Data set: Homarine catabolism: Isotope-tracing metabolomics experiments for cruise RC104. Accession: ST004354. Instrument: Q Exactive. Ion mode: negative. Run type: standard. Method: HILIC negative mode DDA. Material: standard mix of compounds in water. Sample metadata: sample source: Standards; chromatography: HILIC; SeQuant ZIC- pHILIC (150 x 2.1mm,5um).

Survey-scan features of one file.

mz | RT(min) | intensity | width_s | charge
96.910 | 11.15 | 1.6e4 | 22 | -
121.028 | 11.17 | 5.6e4 | 23 | -
185.045 | 11.17 | 4.0e4 | 26 | -
100.945 | 11.17 | 2.0e4 | 25 | -
167.043 | 11.17 | 1.2e4 | 20 | -
131.053 | 11.18 | 1.8e4 | 21 | -
106.942 | 11.18 | 1.1e4 | 21 | -
211.280 | 11.21 | 4.6e4 | 17 | -
206.162 | 11.21 | 1.8e4 | 35 | -
211.067 | 11.21 | 1.3e4 | 16 | -
227.201 | 11.21 | 1.2e4 | 17 | -
225.034 | 11.23 | 1.0e4 | 13 | -
115.039 | 11.24 | 4.6e4 | 32 | -
61.005 | 11.24 | 1.3e4 | 13 | -
185.041 | 11.27 | 3.9e4 | 29 | -
188.954 | 11.27 | 1.5e4 | 40 | -
201.019 | 11.27 | 1.5e4 | 9 | -
87.019 | 11.27 | 1.2e4 | 22 | -
62.999 | 11.27 | 1.2e4 | 13 | -
131.035 | 11.29 | 6.5e4 | 6 | -
159.067 | 11.29 | 4.5e4 | 9 | -
134.969 | 11.29 | 4.5e4 | 26 | -
127.050 | 11.29 | 3.5e4 | 17 | -
116.034 | 11.29 | 1.6e4 | 20 | -
133.059 | 11.29 | 1.5e4 | 8 | -
138.030 | 11.29 | 1.5e4 | 15 | -
113.060 | 11.29 | 1.5e4 | 28 | -
171.025 | 11.31 | 2.9e4 | 32 | -
176.527 | 11.31 | 1.0e4 | 11 | -
61.036 | 11.35 | 3.8e4 | 20 | -
239.140 | 11.35 | 1.6e4 | 26 | -
243.032 | 11.35 | 1.6e4 | 25 | -
212.362 | 11.35 | 1.1e4 | 20 | -
375.029 | 11.37 | 2.2e4 | 25 | -
152.995 | 11.37 | 1.3e4 | 9 | -
229.016 | 11.37 | 1.2e4 | 12 | -
256.095 | 11.39 | 6.9e4 | 15 | -
237.002 | 11.39 | 3.6e4 | 13 | -
94.992 | 11.39 | 2.5e4 | 42 | -
192.975 | 11.39 | 1.5e4 | 19 | -
181.026 | 11.39 | 1.4e4 | 9 | -
194.969 | 11.39 | 1.2e4 | 26 | -
104.042 | 11.39 | 9.5e3 | 10 | -
197.021 | 11.42 | 7.8e4 | 14 | -
170.041 | 11.42 | 4.9e4 | 19 | 1
105.935 | 11.42 | 3.7e4 | 35 | -
228.032 | 11.42 | 1.8e4 | 14 | -
139.974 | 11.42 | 1.5e4 | 18 | -
109.076 | 11.42 | 1.3e4 | 5 | -
103.027 | 11.42 | 1.1e4 | 9 | -
107.049 | 11.42 | 1.0e4 | 12 | -
101.034 | 11.44 | 1.7e4 | 39 | -
77.968 | 11.44 | 1.3e4 | 19 | -
116.898 | 11.44 | 9.9e3 | 22 | -
186.019 | 11.44 | 9.6e3 | 6 | -
119.060 | 11.46 | 1.6e4 | 14 | -
207.952 | 11.46 | 1.2e4 | 50 | -
113.034 | 11.48 | 3.7e4 | 26 | -
118.040 | 11.50 | 6.4e4 | 12 | -
165.077 | 11.50 | 1.7e4 | 14 | -
122.035 | 11.52 | 8.7e4 | 10 | -
110.035 | 11.52 | 7.3e4 | 17 | -
66.008 | 11.52 | 7.1e4 | 17 | -
107.024 | 11.52 | 7.1e4 | 25 | -
159.067 | 11.52 | 6.7e4 | 11 | -
111.055 | 11.52 | 6.1e4 | 32 | -
175.062 | 11.52 | 6.1e4 | 9 | -
124.050 | 11.52 | 5.8e4 | 30 | -
65.997 | 11.52 | 5.3e4 | 12 | -
114.018 | 11.52 | 4.6e4 | 14 | -
125.034 | 11.52 | 4.2e4 | 24 | -
144.056 | 11.52 | 3.9e4 | 9 | -
177.077 | 11.52 | 3.2e4 | 26 | -
108.055 | 11.52 | 3.0e4 | 30 | -
94.003 | 11.52 | 2.9e4 | 14 | -
140.045 | 11.52 | 2.9e4 | 14 | -
139.050 | 11.52 | 2.3e4 | 9 | -
150.030 | 11.52 | 2.2e4 | 20 | -
143.045 | 11.52 | 2.2e4 | 22 | -
84.019 | 11.52 | 1.9e4 | 27 | -
94.029 | 11.52 | 1.9e4 | 16 | -
117.019 | 11.52 | 1.8e4 | 15 | -
132.019 | 11.52 | 1.6e4 | 11 | -
156.056 | 11.52 | 1.2e4 | 11 | -
121.051 | 11.54 | 7.3e4 | 9 | -
148.112 | 11.54 | 6.8e4 | 31 | -
283.636 | 11.54 | 6.5e4 | 35 | -
212.236 | 11.54 | 5.8e4 | 19 | -
212.132 | 11.54 | 5.6e4 | 12 | -
211.911 | 11.54 | 5.5e4 | 11 | -
61.014 | 11.54 | 4.3e4 | 17 | -
98.948 | 11.54 | 4.2e4 | 161 | -
92.049 | 11.54 | 4.1e4 | 57 | -
283.631 | 11.54 | 3.8e4 | 32 | -
108.019 | 11.54 | 3.4e4 | 14 | -
121.040 | 11.54 | 3.4e4 | 18 | -
212.026 | 11.54 | 2.9e4 | 32 | -
96.959 | 11.54 | 2.6e4 | 6 | -
248.973 | 11.54 | 2.4e4 | 79 | -
150.937 | 11.54 | 1.9e4 | 40 | -
187.062 | 11.54 | 1.8e4 | 11 | -
112.998 | 11.54 | 1.6e4 | 23 | -
74.997 | 11.54 | 1.6e4 | 71 | -
177.033 | 11.54 | 1.4e4 | 18 | -
134.035 | 11.56 | 8.4e4 | 10 | -
157.051 | 11.56 | 7.5e4 | 14 | -
150.066 | 11.56 | 7.0e4 | 24 | -
162.066 | 11.56 | 4.8e4 | 22 | -
147.067 | 11.56 | 4.8e4 | 19 | -
97.039 | 11.56 | 4.7e4 | 29 | -
78.958 | 11.56 | 4.6e4 | 30 | -
186.078 | 11.56 | 4.4e4 | 12 | -
198.078 | 11.56 | 3.1e4 | 8 | -
63.991 | 11.56 | 2.9e4 | 52 | -
119.024 | 11.56 | 2.8e4 | 21 | -
61.014 | 11.56 | 2.7e4 | 22 | -
160.051 | 11.56 | 2.6e4 | 10 | -
89.013 | 11.56 | 2.4e4 | 11 | -
161.046 | 11.56 | 2.4e4 | 21 | -
172.062 | 11.56 | 2.2e4 | 31 | -
190.072 | 11.56 | 2.0e4 | 12 | -
92.928 | 11.56 | 1.9e4 | 7 | -
161.082 | 11.56 | 1.9e4 | 18 | -
185.083 | 11.56 | 1.7e4 | 10 | -
95.060 | 11.56 | 1.5e4 | 6 | -
123.055 | 11.58 | 8.2e4 | 27 | -
95.024 | 11.58 | 6.7e4 | 27 | -
99.019 | 11.58 | 5.7e4 | 25 | -
198.955 | 11.58 | 3.9e4 | 33 | -
149.046 | 11.58 | 3.5e4 | 24 | -
184.007 | 11.58 | 2.9e4 | 15 | -
173.082 | 11.58 | 2.9e4 | 12 | -
61.004 | 11.58 | 2.5e4 | 29 | -
61.026 | 11.58 | 2.3e4 | 18 | -
76.987 | 11.58 | 2.1e4 | 10 | -
138.030 | 11.58 | 2.1e4 | 21 | -
94.985 | 11.58 | 1.6e4 | 26 | -
94.039 | 11.58 | 1.5e4 | 27 | -
120.019 | 11.58 | 1.4e4 | 11 | -
160.062 | 11.58 | 1.2e4 | 12 | -
121.028 | 11.60 | 5.5e4 | 20 | -
211.787 | 11.60 | 1.9e4 | 47 | -
211.279 | 11.62 | 7.1e4 | 10 | -
176.025 | 11.62 | 6.7e4 | 31 | -
212.133 | 11.62 | 4.5e4 | 5 | -
146.097 | 11.62 | 2.8e4 | 40 | -
212.123 | 11.62 | 2.7e4 | 25 | -
76.997 | 11.62 | 2.6e4 | 46 | -
100.003 | 11.62 | 2.0e4 | 16 | -
112.050 | 11.62 | 1.4e4 | 19 | -
212.874 | 11.64 | 7.4e4 | 18 | -
61.036 | 11.64 | 6.7e4 | 22 | -
212.018 | 11.64 | 5.4e4 | 21 | -
383.043 | 11.64 | 3.7e4 | 22 | -
152.970 | 11.64 | 1.9e4 | 72 | -
206.162 | 11.64 | 1.7e4 | 53 | -
104.024 | 11.64 | 1.6e4 | 23 | -
257.947 | 11.64 | 1.3e4 | 10 | -
61.025 | 11.66 | 2.7e4 | 24 | -
96.008 | 11.66 | 2.2e4 | 30 | -
211.067 | 11.66 | 2.0e4 | 10 | -
125.898 | 11.66 | 1.7e4 | 23 | -
263.097 | 11.68 | 4.1e4 | 19 | -
343.063 | 11.68 | 3.9e4 | 15 | -
215.009 | 11.71 | 5.5e4 | 130 | -
90.008 | 11.71 | 3.6e4 | 14 | -
165.077 | 11.71 | 2.4e4 | 36 | -
110.043 | 11.71 | 2.4e4 | 31 | -
166.061 | 11.71 | 2.3e4 | 29 | -
135.030 | 11.71 | 2.2e4 | 39 | -
117.091 | 11.71 | 1.4e4 | 27 | -
92.928 | 11.71 | 1.1e4 | 23 | -
152.534 | 11.73 | 1.8e4 | 19 | -
157.000 | 11.73 | 1.7e4 | 35 | -
154.086 | 11.73 | 1.7e4 | 46 | -
136.957 | 11.73 | 1.5e4 | 21 | -
122.035 | 11.74 | 6.8e4 | 14 | -
133.051 | 11.74 | 6.2e4 | 26 | -
137.035 | 11.74 | 3.1e4 | 26 | -
146.035 | 11.74 | 2.7e4 | 11 | -
190.073 | 11.74 | 2.0e4 | 7 | -
202.073 | 11.74 | 1.6e4 | 11 | -
139.050 | 11.74 | 1.4e4 | 42 | -
131.035 | 11.77 | 8.2e4 | 16 | -
107.043 | 11.77 | 7.7e4 | 24 | -
130.040 | 11.77 | 7.7e4 | 13 | -
163.062 | 11.77 | 7.4e4 | 25 | -
171.067 | 11.77 | 6.0e4 | 14 | -
147.067 | 11.77 | 5.6e4 | 9 | -
138.066 | 11.77 | 5.0e4 | 25 | -
221.999 | 11.77 | 4.6e4 | 17 | -
93.008 | 11.77 | 4.3e4 | 22 | -
96.055 | 11.77 | 4.1e4 | 10 | -
189.077 | 11.77 | 4.0e4 | 12 | -
146.071 | 11.77 | 3.8e4 | 26 | -
116.024 | 11.77 | 2.6e4 | 29 | -
135.055 | 11.77 | 2.2e4 | 18 | -
133.040 | 11.77 | 2.0e4 | 16 | -
94.029 | 11.77 | 1.7e4 | 11 | -
95.060 | 11.77 | 1.6e4 | 9 | -
74.988 | 11.77 | 1.6e4 | 66 | -
69.008 | 11.77 | 1.6e4 | 17 | -
144.014 | 11.79 | 3.6e4 | 20 | -
123.019 | 11.79 | 1.9e4 | 24 | -
100.003 | 11.79 | 1.6e4 | 11 | -
300.924 | 11.79 | 1.5e4 | 12 | -
133.059 | 11.79 | 1.4e4 | 12 | -
104.034 | 11.80 | 8.1e4 | 27 | -
128.034 | 11.80 | 5.0e4 | 20 | -
90.932 | 11.80 | 3.4e4 | 185 | -
101.034 | 11.80 | 2.4e4 | 30 | -
62.999 | 11.80 | 1.5e4 | 16 | -
228.070 | 11.82 | 2.3e4 | 44 | -
218.067 | 11.82 | 2.1e4 | 23 | -
222.929 | 11.82 | 1.8e4 | 11 | -
107.049 | 11.82 | 1.3e4 | 25 | -
160.953 | 11.82 | 1.2e4 | 8 | -
94.963 | 11.85 | 3.5e4 | 32 | -
202.004 | 11.85 | 1.9e4 | 11 | -
94.985 | 11.85 | 1.4e4 | 8 | -
203.056 | 11.87 | 7.0e4 | 19 | -
186.025 | 11.87 | 5.5e4 | 18 | -
340.916 | 11.87 | 1.3e4 | 5 | -
156.939 | 11.90 | 2.4e4 | 31 | -
157.011 | 11.90 | 1.9e4 | 11 | -
135.960 | 11.90 | 1.2e4 | 9 | -
110.024 | 11.91 | 1.5e4 | 12 | -
257.947 | 11.91 | 1.4e4 | 5 | -
135.035 | 11.91 | 1.1e4 | 10 | -
150.958 | 11.93 | 4.0e4 | 15 | -
212.018 | 11.93 | 3.8e4 | 18 | -
212.238 | 11.93 | 3.3e4 | 13 | -
216.089 | 11.93 | 1.4e4 | 7 | -
244.016 | 11.93 | 1.3e4 | 9 | -
134.987 | 11.93 | 1.1e4 | 17 | -
131.035 | 11.95 | 7.1e4 | 8 | -
363.078 | 11.95 | 4.2e4 | 17 | -
71.013 | 11.95 | 1.9e4 | 36 | -
94.913 | 11.95 | 1.8e4 | 36 | -
127.050 | 11.95 | 1.7e4 | 40 | -
61.025 | 11.95 | 1.3e4 | 13 | -
121.028 | 11.98 | 4.1e4 | 55 | -
185.045 | 11.98 | 2.8e4 | 17 | -
114.985 | 11.98 | 1.4e4 | 29 | -
212.362 | 11.98 | 1.4e4 | 9 | -
194.969 | 11.98 | 1.3e4 | 20 | -
100.945 | 11.99 | 2.0e4 | 39 | -
125.899 | 11.99 | 1.8e4 | 17 | -
74.988 | 11.99 | 1.3e4 | 14 | -
119.060 | 11.99 | 1.2e4 | 21 | -
106.942 | 12.01 | 3.4e4 | 10 | -
97.065 | 12.01 | 2.1e4 | 21 | -
212.018 | 12.06 | 3.4e4 | 40 | -
188.982 | 12.06 | 2.7e4 | 13 | -
96.959 | 12.06 | 1.6e4 | 34 | -
92.974 | 12.06 | 1.6e4 | 12 | -
92.966 | 12.06 | 1.6e4 | 30 | -
157.010 | 12.06 | 1.2e4 | 16 | -
61.026 | 12.08 | 2.1e4 | 14 | -
264.000 | 12.10 | 3.1e4 | 10 | -
221.154 | 12.10 | 2.1e4 | 34 | -
238.948 | 12.10 | 1.1e4 | 24 | -
131.035 | 12.12 | 6.8e4 | 10 | -
61.017 | 12.12 | 6.0e4 | 7 | -
108.038 | 12.12 | 2.6e4 | 11 | -
248.965 | 12.12 | 1.7e4 | 35 | -
156.056 | 12.12 | 1.5e4 | 10 | -
136.957 | 12.12 | 1.4e4 | 17 | -
161.045 | 12.12 | 1.4e4 | 11 | -
104.024 | 12.12 | 1.3e4 | 17 | -
188.010 | 12.12 | 1.1e4 | 9 | -
139.974 | 12.12 | 1.0e4 | 16 | -
206.008 | 12.14 | 5.6e4 | 16 | -
133.051 | 12.14 | 5.5e4 | 7 | -
116.034 | 12.14 | 2.3e4 | 9 | -
149.002 | 12.14 | 1.2e4 | 6 | -
140.045 | 12.14 | 1.2e4 | 5 | -
134.035 | 12.17 | 7.8e4 | 7 | -
163.062 | 12.17 | 6.6e4 | 7 | -
122.035 | 12.17 | 5.6e4 | 7 | -
130.040 | 12.17 | 4.8e4 | 7 | -
125.035 | 12.17 | 3.3e4 | 18 | -
177.077 | 12.17 | 1.9e4 | 5 | -
166.061 | 12.17 | 1.5e4 | 16 | -
112.039 | 12.17 | 1.4e4 | 43 | -
65.997 | 12.18 | 3.7e4 | 18 | -
175.062 | 12.18 | 3.1e4 | 10 | -
172.008 | 12.18 | 1.3e4 | 10 | -
133.059 | 12.18 | 1.2e4 | 22 | -
118.004 | 12.20 | 1.5e4 | 30 | -
158.955 | 12.20 | 1.3e4 | 17 | -
112.050 | 12.20 | 1.3e4 | 9 | -
134.987 | 12.20 | 1.2e4 | 12 | -
150.958 | 12.23 | 4.0e4 | 11 | -
95.961 | 12.23 | 2.5e4 | 14 | -
307.028 | 12.23 | 2.3e4 | 18 | -
152.011 | 12.23 | 1.7e4 | 12 | -
157.011 | 12.23 | 1.4e4 | 26 | -
179.941 | 12.23 | 1.4e4 | 7 | -
78.958 | 12.25 | 5.1e4 | 17 | -
94.992 | 12.25 | 2.5e4 | 26 | -
266.028 | 12.25 | 2.3e4 | 15 | -
222.038 | 12.25 | 2.0e4 | 16 | -
180.975 | 12.25 | 1.3e4 | 10 | -
141.000 | 12.27 | 7.2e4 | 131 | -
211.280 | 12.27 | 5.0e4 | 25 | -
122.984 | 12.27 | 2.5e4 | 12 | -
214.933 | 12.27 | 1.7e4 | 25 | -
274.945 | 12.27 | 1.5e4 | 34 | -
212.026 | 12.27 | 1.4e4 | 8 | -
157.997 | 12.28 | 1.9e4 | 126 | -
269.044 | 12.31 | 2.0e4 | 26 | -
166.951 | 12.31 | 1.2e4 | 22 | -
136.949 | 12.33 | 2.4e4 | 19 | -
161.046 | 12.33 | 1.9e4 | 15 | -
88.003 | 12.33 | 1.7e4 | 28 | -
134.035 | 12.35 | 5.8e4 | 8 | -
148.051 | 12.35 | 5.4e4 | 8 | -
111.055 | 12.35 | 4.9e4 | 13 | -
110.035 | 12.35 | 4.8e4 | 9 | -
107.024 | 12.35 | 4.1e4 | 9 | -
159.067 | 12.35 | 3.0e4 | 10 | -
175.062 | 12.35 | 2.6e4 | 12 | -
117.003 | 12.35 | 2.2e4 | 23 | -
145.051 | 12.37 | 8.1e4 | 8 | -
65.997 | 12.37 | 2.3e4 | 5 | -
157.000 | 12.37 | 1.9e4 | 11 | -
172.009 | 12.39 | 5.0e4 | 18 | -
66.008 | 12.39 | 2.5e4 | 17 | -
268.051 | 12.39 | 1.9e4 | 20 | -
177.077 | 12.39 | 1.8e4 | 12 | -
96.911 | 12.39 | 1.2e4 | 16 | -
87.007 | 12.46 | 2.5e4 | 26 | -
157.998 | 12.46 | 2.4e4 | 10 | -
147.029 | 12.46 | 1.9e4 | 31 | -
117.084 | 12.48 | 4.3e4 | 19 | -
116.995 | 12.48 | 4.3e4 | 9 | -
131.035 | 12.49 | 5.6e4 | 8 | -
130.040 | 12.49 | 5.5e4 | 20 | -
788.925 | 12.49 | 3.4e4 | 16 | -
788.903 | 12.49 | 2.2e4 | 11 | -
196.991 | 12.49 | 2.0e4 | 8 | -
241.012 | 12.49 | 1.9e4 | 21 | -
75.007 | 12.51 | 8.0e4 | 27 | -
61.036 | 12.51 | 6.2e4 | 16 | -
139.000 | 12.51 | 4.3e4 | 19 | -
278.997 | 12.51 | 3.6e4 | 16 | -
214.989 | 12.51 | 3.2e4 | 16 | -
205.960 | 12.51 | 2.4e4 | 22 | -
131.019 | 12.51 | 2.4e4 | 9 | -
87.019 | 12.51 | 1.6e4 | 42 | -
61.036 | 12.53 | 5.3e4 | 7 | -
117.345 | 12.53 | 4.8e4 | 11 | -
116.692 | 12.53 | 4.7e4 | 12 | -
230.967 | 12.53 | 3.2e4 | 15 | -
61.017 | 12.55 | 6.5e4 | 14 | -
211.280 | 12.55 | 3.7e4 | 14 | -
241.923 | 12.55 | 2.0e4 | 14 | -
284.268 | 12.55 | 1.8e4 | 87 | -
146.017 | 12.57 | 5.2e4 | 15 | -
61.998 | 12.57 | 4.1e4 | 22 | -
117.042 | 12.57 | 3.7e4 | 16 | -
61.115 | 12.57 | 3.1e4 | 25 | -
116.998 | 12.57 | 2.1e4 | 7 | -
132.867 | 12.57 | 1.6e4 | 40 | -
212.026 | 12.57 | 1.6e4 | 17 | -
235.121 | 12.59 | 2.3e4 | 33 | -
61.004 | 12.59 | 1.6e4 | 39 | -
288.958 | 12.59 | 1.1e4 | 9 | -
134.035 | 12.61 | 5.6e4 | 8 | -
184.993 | 12.61 | 3.4e4 | 16 | -
93.008 | 12.61 | 2.7e4 | 8 | -
149.046 | 12.61 | 2.0e4 | 16 | -
100.945 | 12.61 | 1.6e4 | 8 | -
146.035 | 12.61 | 1.6e4 | 15 | -
112.039 | 12.61 | 1.5e4 | 8 | -
135.055 | 12.61 | 1.3e4 | 18 | -
263.912 | 12.61 | 1.2e4 | 14 | -
155.999 | 12.63 | 5.9e4 | 228 | -
156.942 | 12.63 | 4.7e4 | 113 | -
163.062 | 12.66 | 6.3e4 | 10 | -
148.051 | 12.66 | 6.3e4 | 11 | -
157.051 | 12.66 | 4.0e4 | 26 | -
208.949 | 12.66 | 3.2e4 | 66 | -
117.003 | 12.66 | 2.6e4 | 14 | -
177.077 | 12.66 | 2.5e4 | 19 | -
116.034 | 12.66 | 1.8e4 | 56 | -
94.029 | 12.66 | 1.2e4 | 13 | -
116.958 | 12.68 | 1.9e4 | 47 | -
157.011 | 12.68 | 1.4e4 | 10 | -
125.899 | 12.70 | 2.1e4 | 39 | -
212.123 | 12.70 | 1.5e4 | 14 | -
211.912 | 12.72 | 6.8e4 | 12 | -
122.035 | 12.72 | 6.1e4 | 6 | -
166.952 | 12.72 | 1.6e4 | 24 | -
110.043 | 12.72 | 1.5e4 | 12 | -
96.910 | 12.72 | 1.2e4 | 13 | -
114.901 | 12.72 | 1.0e4 | 38 | -
107.933 | 12.74 | 1.7e4 | 130 | -
172.957 | 12.74 | 1.6e4 | 34 | -
